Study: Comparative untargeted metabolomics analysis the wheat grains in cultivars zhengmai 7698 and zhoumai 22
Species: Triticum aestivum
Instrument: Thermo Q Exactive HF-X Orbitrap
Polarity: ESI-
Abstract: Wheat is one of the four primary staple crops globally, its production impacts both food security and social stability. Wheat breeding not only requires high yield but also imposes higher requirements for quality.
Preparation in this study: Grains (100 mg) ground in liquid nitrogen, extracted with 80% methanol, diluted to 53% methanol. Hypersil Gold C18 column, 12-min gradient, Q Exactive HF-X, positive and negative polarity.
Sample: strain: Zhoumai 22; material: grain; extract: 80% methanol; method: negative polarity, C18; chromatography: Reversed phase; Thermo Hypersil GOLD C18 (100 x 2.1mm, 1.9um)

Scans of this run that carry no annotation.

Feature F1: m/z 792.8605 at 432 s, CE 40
mz 87.0057 RelativeIntensity 0.37
mz 131.1698 RelativeIntensity 0.33
mz 301.0053 RelativeIntensity 1.00
mz 753.8586 RelativeIntensity 0.52

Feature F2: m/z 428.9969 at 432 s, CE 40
mz 57.9315 RelativeIntensity 0.09
mz 89.0233 RelativeIntensity 0.45
mz 112.9857 RelativeIntensity 0.42
mz 157.0124 RelativeIntensity 0.38
mz 170.8539 RelativeIntensity 0.11
mz 215.8606 RelativeIntensity 0.49
mz 215.8869 RelativeIntensity 0.50
mz 225.0005 RelativeIntensity 0.12
mz 225.1127 RelativeIntensity 0.11
mz 300.9796 RelativeIntensity 0.26
mz 302.9898 RelativeIntensity 0.14
mz 340.9862 RelativeIntensity 0.21
mz 361.1381 RelativeIntensity 0.21
mz 368.7951 RelativeIntensity 0.12
mz 368.9887 RelativeIntensity 0.38
mz 388.9933 RelativeIntensity 0.41
mz 408.9984 RelativeIntensity 0.40
mz 429.0012 RelativeIntensity 1.00

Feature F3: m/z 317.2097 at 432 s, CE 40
mz 112.9845 RelativeIntensity 1.00
mz 180.9724 RelativeIntensity 0.12
mz 317.2102 RelativeIntensity 0.05

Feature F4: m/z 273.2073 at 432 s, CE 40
mz 71.0492 RelativeIntensity 0.03
mz 75.9104 RelativeIntensity 0.04
mz 101.0607 RelativeIntensity 0.07
mz 114.0695 RelativeIntensity 0.04
mz 116.9960 RelativeIntensity 0.05
mz 150.9508 RelativeIntensity 0.04
mz 155.1453 RelativeIntensity 0.14
mz 166.9925 RelativeIntensity 0.08
mz 169.0101 RelativeIntensity 0.06
mz 178.9944 RelativeIntensity 0.04
mz 185.0026 RelativeIntensity 0.06
mz 204.9920 RelativeIntensity 0.10
mz 205.0105 RelativeIntensity 0.05
mz 212.9995 RelativeIntensity 0.06
mz 216.7788 RelativeIntensity 0.05
mz 216.9910 RelativeIntensity 0.04
mz 225.2728 RelativeIntensity 0.04
mz 227.2041 RelativeIntensity 0.08
mz 232.9873 RelativeIntensity 0.17
mz 252.9934 RelativeIntensity 0.25
mz 273.2076 RelativeIntensity 1.00

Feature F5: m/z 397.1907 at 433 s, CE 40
mz 90.9331 RelativeIntensity 0.03
mz 90.9705 RelativeIntensity 0.02
mz 96.9596 RelativeIntensity 0.02
mz 118.9652 RelativeIntensity 0.08
mz 146.9241 RelativeIntensity 0.02
mz 160.9760 RelativeIntensity 0.17
mz 183.1404 RelativeIntensity 0.03
mz 192.9305 RelativeIntensity 0.03
mz 269.0736 RelativeIntensity 0.02
mz 283.0863 RelativeIntensity 0.10
mz 285.1026 RelativeIntensity 0.17
mz 288.9941 RelativeIntensity 0.03
mz 290.9884 RelativeIntensity 0.02
mz 300.9937 RelativeIntensity 0.04
mz 329.0948 RelativeIntensity 0.02
mz 336.9961 RelativeIntensity 0.04
mz 356.9872 RelativeIntensity 0.07
mz 369.2008 RelativeIntensity 0.03
mz 376.9936 RelativeIntensity 0.06
mz 379.1853 RelativeIntensity 0.04
mz 383.1805 RelativeIntensity 0.04
mz 397.1907 RelativeIntensity 1.00

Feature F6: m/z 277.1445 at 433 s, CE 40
mz 59.0127 RelativeIntensity 0.28
mz 190.9934 RelativeIntensity 0.04
mz 192.9916 RelativeIntensity 0.08
mz 205.1390 RelativeIntensity 0.05
mz 205.1593 RelativeIntensity 1.00
mz 209.0821 RelativeIntensity 0.04
mz 216.9917 RelativeIntensity 0.05
mz 228.9929 RelativeIntensity 0.08
mz 233.1547 RelativeIntensity 0.49
mz 233.1930 RelativeIntensity 0.06
mz 236.9994 RelativeIntensity 0.06
mz 256.9886 RelativeIntensity 0.14
mz 277.1486 RelativeIntensity 0.62

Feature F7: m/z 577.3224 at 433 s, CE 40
mz 104.9535 RelativeIntensity 0.07
mz 146.9603 RelativeIntensity 0.39
mz 174.9555 RelativeIntensity 0.70
mz 176.7857 RelativeIntensity 0.07
mz 213.8468 RelativeIntensity 1.00
mz 213.8723 RelativeIntensity 0.24
mz 253.0936 RelativeIntensity 0.10
mz 295.2285 RelativeIntensity 0.48
mz 301.0057 RelativeIntensity 0.29
mz 304.9140 RelativeIntensity 0.71
mz 332.1813 RelativeIntensity 0.07
mz 372.9070 RelativeIntensity 0.08
mz 469.0147 RelativeIntensity 0.08

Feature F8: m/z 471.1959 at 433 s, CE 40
mz 57.0338 RelativeIntensity 0.10
mz 108.9908 RelativeIntensity 0.11
mz 110.9350 RelativeIntensity 0.10
mz 112.9857 RelativeIntensity 0.42
mz 122.9514 RelativeIntensity 0.11
mz 129.0926 RelativeIntensity 0.41
mz 300.9801 RelativeIntensity 0.51
mz 309.9583 RelativeIntensity 0.14
mz 335.2215 RelativeIntensity 1.00
mz 366.9944 RelativeIntensity 0.13
mz 390.9887 RelativeIntensity 0.20
mz 403.2087 RelativeIntensity 0.20
mz 411.0047 RelativeIntensity 0.17
mz 430.9991 RelativeIntensity 0.23
mz 450.9945 RelativeIntensity 0.34

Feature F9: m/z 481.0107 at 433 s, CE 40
mz 205.8187 RelativeIntensity 0.16
mz 213.9648 RelativeIntensity 0.29
mz 214.0063 RelativeIntensity 1.00
mz 214.0397 RelativeIntensity 0.31
mz 255.2369 RelativeIntensity 0.59
mz 299.1650 RelativeIntensity 0.34
mz 300.9720 RelativeIntensity 0.30
mz 301.0142 RelativeIntensity 0.28
mz 460.9976 RelativeIntensity 0.27
mz 481.0047 RelativeIntensity 0.73

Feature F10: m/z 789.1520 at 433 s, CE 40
mz 93.9096 RelativeIntensity 0.09
mz 138.0368 RelativeIntensity 0.08
mz 158.9835 RelativeIntensity 0.09
mz 197.0720 RelativeIntensity 0.09
mz 213.9730 RelativeIntensity 1.00
mz 213.9993 RelativeIntensity 0.48
mz 300.9967 RelativeIntensity 0.45
mz 468.9293 RelativeIntensity 0.10
mz 560.2013 RelativeIntensity 0.10

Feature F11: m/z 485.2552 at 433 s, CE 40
mz 65.0253 RelativeIntensity 0.11
mz 92.9951 RelativeIntensity 0.11
mz 94.8904 RelativeIntensity 0.10
mz 134.0375 RelativeIntensity 0.18
mz 160.0159 RelativeIntensity 0.54
mz 175.0394 RelativeIntensity 1.00
mz 213.8927 RelativeIntensity 0.12
mz 213.9248 RelativeIntensity 0.12
mz 213.9600 RelativeIntensity 0.64
mz 213.9992 RelativeIntensity 0.46
mz 214.0337 RelativeIntensity 0.14
mz 215.9225 RelativeIntensity 0.19
mz 215.9411 RelativeIntensity 0.61
mz 215.9635 RelativeIntensity 0.39
mz 215.9935 RelativeIntensity 0.12
mz 300.9977 RelativeIntensity 0.41
mz 365.0013 RelativeIntensity 0.13
mz 376.9854 RelativeIntensity 0.12
mz 424.9908 RelativeIntensity 0.15
mz 445.0015 RelativeIntensity 0.38
mz 465.0002 RelativeIntensity 0.19

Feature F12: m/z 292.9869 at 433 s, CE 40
mz 79.9567 RelativeIntensity 0.08
mz 89.0232 RelativeIntensity 1.00
mz 96.9589 RelativeIntensity 0.81
mz 113.0965 RelativeIntensity 0.11
mz 157.0110 RelativeIntensity 0.55
mz 161.8613 RelativeIntensity 0.07
mz 178.9927 RelativeIntensity 0.10
mz 216.9904 RelativeIntensity 0.10
mz 220.1481 RelativeIntensity 0.08
mz 233.0058 RelativeIntensity 0.13
mz 244.9830 RelativeIntensity 0.13
mz 249.1876 RelativeIntensity 0.15
mz 252.9927 RelativeIntensity 0.32
mz 272.9962 RelativeIntensity 0.37
mz 275.1688 RelativeIntensity 0.15
mz 275.2028 RelativeIntensity 0.14
mz 292.9887 RelativeIntensity 0.73

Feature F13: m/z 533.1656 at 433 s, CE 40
mz 59.0838 RelativeIntensity 0.06
mz 91.9156 RelativeIntensity 0.06
mz 155.8394 RelativeIntensity 0.07
mz 214.2000 RelativeIntensity 1.00
mz 257.2498 RelativeIntensity 0.07
mz 285.1061 RelativeIntensity 0.10
mz 300.9746 RelativeIntensity 0.20
mz 379.1803 RelativeIntensity 0.06
mz 397.1897 RelativeIntensity 0.77
mz 412.9888 RelativeIntensity 0.07
mz 438.0656 RelativeIntensity 0.07
mz 452.9958 RelativeIntensity 0.07
mz 465.1811 RelativeIntensity 0.14
mz 465.3062 RelativeIntensity 0.08
mz 473.0096 RelativeIntensity 0.10
mz 493.0013 RelativeIntensity 0.07
mz 513.0105 RelativeIntensity 0.11

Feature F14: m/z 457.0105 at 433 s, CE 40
mz 54.9714 RelativeIntensity 0.15
mz 82.1105 RelativeIntensity 0.19
mz 216.2337 RelativeIntensity 0.94
mz 216.2601 RelativeIntensity 0.57
mz 276.2742 RelativeIntensity 0.20
mz 300.9910 RelativeIntensity 0.53
mz 376.9917 RelativeIntensity 0.40
mz 396.9911 RelativeIntensity 0.35
mz 416.9998 RelativeIntensity 0.30
mz 436.9954 RelativeIntensity 0.39
mz 457.0054 RelativeIntensity 1.00

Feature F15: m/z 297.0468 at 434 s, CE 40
mz 68.9950 RelativeIntensity 0.12
mz 92.9275 RelativeIntensity 0.24
mz 129.9507 RelativeIntensity 0.11
mz 132.9813 RelativeIntensity 0.20
mz 149.0094 RelativeIntensity 0.50
mz 160.9775 RelativeIntensity 0.35
mz 190.9935 RelativeIntensity 0.20
mz 216.0977 RelativeIntensity 0.11
mz 216.1965 RelativeIntensity 0.14
mz 216.2322 RelativeIntensity 0.34
mz 216.2427 RelativeIntensity 0.33
mz 216.9927 RelativeIntensity 0.15
mz 228.9671 RelativeIntensity 0.16
mz 228.9885 RelativeIntensity 0.53
mz 236.9991 RelativeIntensity 0.15
mz 248.9986 RelativeIntensity 0.36
mz 256.9876 RelativeIntensity 0.70
mz 264.9869 RelativeIntensity 0.21
mz 276.9953 RelativeIntensity 0.66
mz 281.0219 RelativeIntensity 0.14
mz 282.1679 RelativeIntensity 0.12
mz 297.0489 RelativeIntensity 1.00

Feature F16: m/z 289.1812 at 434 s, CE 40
mz 56.9567 RelativeIntensity 0.08
mz 112.9857 RelativeIntensity 0.15
mz 114.9882 RelativeIntensity 0.10
mz 118.9659 RelativeIntensity 0.07
mz 130.9842 RelativeIntensity 0.24
mz 146.9606 RelativeIntensity 0.50
mz 158.9798 RelativeIntensity 0.30
mz 174.9555 RelativeIntensity 0.70
mz 176.1177 RelativeIntensity 0.09
mz 200.9982 RelativeIntensity 0.14
mz 202.9933 RelativeIntensity 0.10
mz 215.2214 RelativeIntensity 0.23
mz 215.2477 RelativeIntensity 0.60
mz 221.0045 RelativeIntensity 0.11
mz 221.1185 RelativeIntensity 0.09
mz 228.9930 RelativeIntensity 0.26
mz 240.9921 RelativeIntensity 0.24
mz 243.1020 RelativeIntensity 0.15
mz 245.1918 RelativeIntensity 0.11
mz 248.9982 RelativeIntensity 0.15
mz 268.9887 RelativeIntensity 0.31
mz 289.1810 RelativeIntensity 1.00

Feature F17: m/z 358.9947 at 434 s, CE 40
mz 55.8946 RelativeIntensity 0.06
mz 112.9854 RelativeIntensity 0.17
mz 165.1301 RelativeIntensity 0.07
mz 197.0518 RelativeIntensity 0.07
mz 208.0999 RelativeIntensity 0.13
mz 214.8363 RelativeIntensity 1.00
mz 222.9627 RelativeIntensity 0.12
mz 245.1940 RelativeIntensity 0.13
mz 274.9940 RelativeIntensity 0.09
mz 290.9911 RelativeIntensity 0.22
mz 291.2007 RelativeIntensity 0.26
mz 300.9893 RelativeIntensity 0.32
mz 313.1812 RelativeIntensity 0.09
mz 318.9844 RelativeIntensity 0.18
mz 338.9937 RelativeIntensity 0.32

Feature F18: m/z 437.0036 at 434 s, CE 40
mz 53.0835 RelativeIntensity 0.13
mz 113.9551 RelativeIntensity 0.14
mz 118.9924 RelativeIntensity 0.16
mz 136.9332 RelativeIntensity 0.22
mz 146.9620 RelativeIntensity 0.18
mz 164.9266 RelativeIntensity 0.76
mz 174.9566 RelativeIntensity 0.21
mz 201.7888 RelativeIntensity 0.15
mz 215.8928 RelativeIntensity 0.18
mz 215.9243 RelativeIntensity 0.40
mz 215.9474 RelativeIntensity 1.00
mz 215.9702 RelativeIntensity 0.46
mz 232.9175 RelativeIntensity 0.51
mz 288.9907 RelativeIntensity 0.17
mz 300.9930 RelativeIntensity 0.53
mz 326.9930 RelativeIntensity 0.18
mz 356.9972 RelativeIntensity 0.24
mz 376.9941 RelativeIntensity 0.28
mz 396.9998 RelativeIntensity 0.24
mz 416.9903 RelativeIntensity 0.31
mz 437.0046 RelativeIntensity 0.71

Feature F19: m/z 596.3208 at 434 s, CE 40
mz 59.0126 RelativeIntensity 0.07
mz 78.9586 RelativeIntensity 0.30
mz 152.9955 RelativeIntensity 0.10
mz 215.1668 RelativeIntensity 0.21
mz 215.1916 RelativeIntensity 1.00
mz 223.1364 RelativeIntensity 0.14
mz 224.0716 RelativeIntensity 0.17
mz 260.8288 RelativeIntensity 0.10
mz 293.2127 RelativeIntensity 0.84
mz 300.9968 RelativeIntensity 0.25
mz 518.2972 RelativeIntensity 0.30
mz 536.3090 RelativeIntensity 0.25

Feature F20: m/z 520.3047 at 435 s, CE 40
mz 78.9580 RelativeIntensity 0.16
mz 112.9845 RelativeIntensity 1.00
mz 152.9968 RelativeIntensity 0.04
mz 168.0450 RelativeIntensity 0.05
mz 180.9725 RelativeIntensity 0.16
mz 195.1410 RelativeIntensity 0.10
mz 214.7505 RelativeIntensity 0.06
mz 214.7762 RelativeIntensity 0.38
mz 224.0715 RelativeIntensity 0.06
mz 248.9599 RelativeIntensity 0.33
mz 277.2175 RelativeIntensity 0.19
mz 295.2281 RelativeIntensity 0.63
mz 300.9739 RelativeIntensity 0.08
mz 316.9522 RelativeIntensity 0.12
mz 520.3052 RelativeIntensity 0.71

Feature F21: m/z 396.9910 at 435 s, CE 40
mz 90.9331 RelativeIntensity 0.58
mz 96.9595 RelativeIntensity 0.27
mz 118.9655 RelativeIntensity 0.36
mz 146.9238 RelativeIntensity 0.44
mz 160.9775 RelativeIntensity 0.90
mz 189.2430 RelativeIntensity 0.26
mz 192.9304 RelativeIntensity 0.76
mz 199.1350 RelativeIntensity 0.31
mz 240.9922 RelativeIntensity 0.26
mz 255.1637 RelativeIntensity 0.42
mz 267.1989 RelativeIntensity 0.31
mz 283.0880 RelativeIntensity 0.45
mz 285.0743 RelativeIntensity 0.31
mz 285.1015 RelativeIntensity 1.00
mz 288.9942 RelativeIntensity 0.33
mz 290.9905 RelativeIntensity 0.56
mz 313.2430 RelativeIntensity 0.27
mz 329.2363 RelativeIntensity 0.43
mz 336.9934 RelativeIntensity 0.34
mz 356.9877 RelativeIntensity 0.98
mz 376.9861 RelativeIntensity 0.96
mz 379.1838 RelativeIntensity 0.31

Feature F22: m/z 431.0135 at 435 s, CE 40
mz 87.8896 RelativeIntensity 0.11
mz 92.9955 RelativeIntensity 0.12
mz 114.9881 RelativeIntensity 0.24
mz 130.9837 RelativeIntensity 0.45
mz 137.0815 RelativeIntensity 0.11
mz 158.9774 RelativeIntensity 1.00
mz 194.8723 RelativeIntensity 0.12
mz 226.9661 RelativeIntensity 0.56
mz 230.8429 RelativeIntensity 0.11
mz 300.9837 RelativeIntensity 0.45
mz 350.9897 RelativeIntensity 0.16
mz 370.9948 RelativeIntensity 0.27
mz 390.9892 RelativeIntensity 0.41
mz 411.0041 RelativeIntensity 0.49

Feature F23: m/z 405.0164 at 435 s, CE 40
mz 65.0152 RelativeIntensity 0.23
mz 132.9794 RelativeIntensity 0.46
mz 180.9927 RelativeIntensity 0.24
mz 229.2324 RelativeIntensity 0.24
mz 240.9919 RelativeIntensity 0.32
mz 269.2158 RelativeIntensity 0.25
mz 278.9891 RelativeIntensity 0.45
mz 281.0060 RelativeIntensity 0.27
mz 296.9949 RelativeIntensity 0.33
mz 301.0048 RelativeIntensity 0.48
mz 304.2310 RelativeIntensity 0.55
mz 344.9972 RelativeIntensity 0.38
mz 364.9932 RelativeIntensity 1.00
mz 384.9984 RelativeIntensity 0.76

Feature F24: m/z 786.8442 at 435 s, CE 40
mz 213.8675 RelativeIntensity 1.00
mz 213.8938 RelativeIntensity 0.68
mz 249.7712 RelativeIntensity 0.10
mz 267.9028 RelativeIntensity 0.11
mz 300.9756 RelativeIntensity 0.33
mz 301.0166 RelativeIntensity 0.19
mz 473.7078 RelativeIntensity 0.11
mz 636.2614 RelativeIntensity 0.11
mz 781.4839 RelativeIntensity 0.11

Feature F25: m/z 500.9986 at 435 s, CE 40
mz 102.9560 RelativeIntensity 0.16
mz 215.1400 RelativeIntensity 0.59
mz 215.1664 RelativeIntensity 1.00
mz 248.2146 RelativeIntensity 0.13
mz 257.0188 RelativeIntensity 0.14
mz 299.8167 RelativeIntensity 0.14
mz 300.9872 RelativeIntensity 0.43
mz 461.0031 RelativeIntensity 0.18

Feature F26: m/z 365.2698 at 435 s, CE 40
mz 214.7660 RelativeIntensity 0.11
mz 347.2593 RelativeIntensity 1.00
mz 365.2708 RelativeIntensity 0.66

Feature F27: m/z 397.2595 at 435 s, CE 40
mz 78.9584 RelativeIntensity 0.29
mz 90.9332 RelativeIntensity 0.52
mz 96.9594 RelativeIntensity 0.40
mz 118.9667 RelativeIntensity 0.48
mz 146.9241 RelativeIntensity 0.27
mz 153.1284 RelativeIntensity 0.30
mz 160.9781 RelativeIntensity 0.69
mz 179.1082 RelativeIntensity 0.31
mz 192.9309 RelativeIntensity 0.56
mz 199.1362 RelativeIntensity 0.72
mz 240.9902 RelativeIntensity 0.36
mz 255.1643 RelativeIntensity 0.58
mz 267.1993 RelativeIntensity 0.55
mz 283.0905 RelativeIntensity 0.55
mz 285.0696 RelativeIntensity 0.50
mz 285.1063 RelativeIntensity 0.95
mz 290.9901 RelativeIntensity 0.78
mz 300.9910 RelativeIntensity 0.90
mz 311.1900 RelativeIntensity 0.40
mz 329.2347 RelativeIntensity 0.28
mz 356.9868 RelativeIntensity 0.95
mz 376.9941 RelativeIntensity 1.00

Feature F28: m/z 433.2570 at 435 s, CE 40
mz 78.9581 RelativeIntensity 0.09
mz 92.9278 RelativeIntensity 0.08
mz 108.0694 RelativeIntensity 0.07
mz 152.9966 RelativeIntensity 0.28
mz 179.1090 RelativeIntensity 0.09
mz 240.9910 RelativeIntensity 0.10
mz 300.9855 RelativeIntensity 0.34
mz 315.1624 RelativeIntensity 0.28
mz 333.0011 RelativeIntensity 0.09
mz 347.2594 RelativeIntensity 0.86
mz 352.9872 RelativeIntensity 0.13
mz 365.2715 RelativeIntensity 0.52
mz 369.2440 RelativeIntensity 0.17
mz 372.9962 RelativeIntensity 0.12
mz 387.2521 RelativeIntensity 1.00
mz 392.9955 RelativeIntensity 0.24
mz 412.9983 RelativeIntensity 0.29

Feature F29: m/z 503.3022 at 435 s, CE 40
mz 76.9286 RelativeIntensity 0.15
mz 89.1231 RelativeIntensity 0.13
mz 101.0243 RelativeIntensity 0.14
mz 125.8610 RelativeIntensity 0.13
mz 204.9937 RelativeIntensity 0.21
mz 213.7968 RelativeIntensity 0.14
mz 213.8590 RelativeIntensity 0.43
mz 213.9535 RelativeIntensity 0.13
mz 215.9434 RelativeIntensity 1.00
mz 215.9684 RelativeIntensity 0.68
mz 300.9852 RelativeIntensity 0.57
mz 342.1433 RelativeIntensity 0.16
mz 360.3781 RelativeIntensity 0.14
mz 399.2554 RelativeIntensity 0.26
mz 483.0096 RelativeIntensity 0.24
mz 503.3053 RelativeIntensity 0.78

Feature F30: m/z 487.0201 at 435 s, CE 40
mz 51.9014 RelativeIntensity 0.10
mz 125.8324 RelativeIntensity 0.11
mz 133.0300 RelativeIntensity 0.12
mz 160.0175 RelativeIntensity 0.28
mz 161.0251 RelativeIntensity 0.13
mz 175.0402 RelativeIntensity 0.58
mz 300.9851 RelativeIntensity 1.00
mz 302.9891 RelativeIntensity 0.13
mz 406.9933 RelativeIntensity 0.13
mz 426.9906 RelativeIntensity 0.20
mz 443.3195 RelativeIntensity 0.25
mz 447.0045 RelativeIntensity 0.15
mz 467.0012 RelativeIntensity 0.16
